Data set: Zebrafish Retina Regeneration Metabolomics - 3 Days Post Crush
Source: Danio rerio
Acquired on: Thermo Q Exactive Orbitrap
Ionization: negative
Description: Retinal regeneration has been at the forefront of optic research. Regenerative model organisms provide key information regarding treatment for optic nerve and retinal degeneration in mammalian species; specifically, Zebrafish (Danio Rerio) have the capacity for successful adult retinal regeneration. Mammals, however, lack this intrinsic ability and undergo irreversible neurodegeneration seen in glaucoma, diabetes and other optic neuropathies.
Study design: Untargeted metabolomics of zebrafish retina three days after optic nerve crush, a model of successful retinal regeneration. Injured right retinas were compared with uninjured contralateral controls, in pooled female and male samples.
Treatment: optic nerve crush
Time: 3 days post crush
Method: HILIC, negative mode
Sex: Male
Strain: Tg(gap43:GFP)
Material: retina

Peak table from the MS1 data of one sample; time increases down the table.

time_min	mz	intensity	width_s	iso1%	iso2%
5.21	115.920	9.7e5	12	-	-
5.21	188.949	8.0e5	12	-	-
5.21	101.060	3.7e5	13	-	-
5.21	276.037	2.8e5	13	-	-
5.21	244.972	1.9e5	20	-	-
5.21	167.001	1.9e5	10	-	-
5.21	189.949	1.6e5	4	-	-
5.21	258.026	1.5e5	14	-	-
5.21	270.976	1.3e5	8	-	-
5.23	138.022	1.3e6	8	-	-
5.23	249.092	2.0e5	4	-	-
5.23	372.091	1.4e5	18	-	-
5.23	250.037	1.2e5	7	-	-
5.24	277.025	7.8e5	22	-	-
5.24	242.052	3.9e5	8	-	-
5.24	143.071	3.8e5	73	10	-
5.24	257.975	1.9e5	13	-	-
5.24	145.086	1.4e5	74	-	-
5.24	130.956	1.1e5	8	-	-
5.26	269.088	1.5e6	9	11	-
5.26	215.033	1.4e6	6	8	37
5.26	247.014	4.6e5	21	-	-
5.26	325.008	2.3e5	12	-	-
5.26	259.130	2.3e5	6	-	-
5.26	72.992	1.9e5	55	-	-
5.26	326.006	1.7e5	12	-	-
5.26	179.038	1.4e5	22	-	-
5.26	148.979	1.2e5	10	-	-
5.26	161.045	1.2e5	13	-	-
5.28	121.029	2.0e6	25	-	-
5.28	206.961	2.2e5	12	-	-
5.28	313.932	1.9e5	9	-	-
5.28	359.028	1.5e5	9	-	-
5.28	253.032	1.2e5	9	-	-
5.28	346.990	1.1e5	8	-	-
5.30	254.016	2.0e6	10	7	2
5.30	160.061	1.1e6	6	-	-
5.30	256.060	9.1e5	8	10	34
5.30	283.079	8.9e5	5	-	-
5.30	272.884	8.9e5	9	-	-
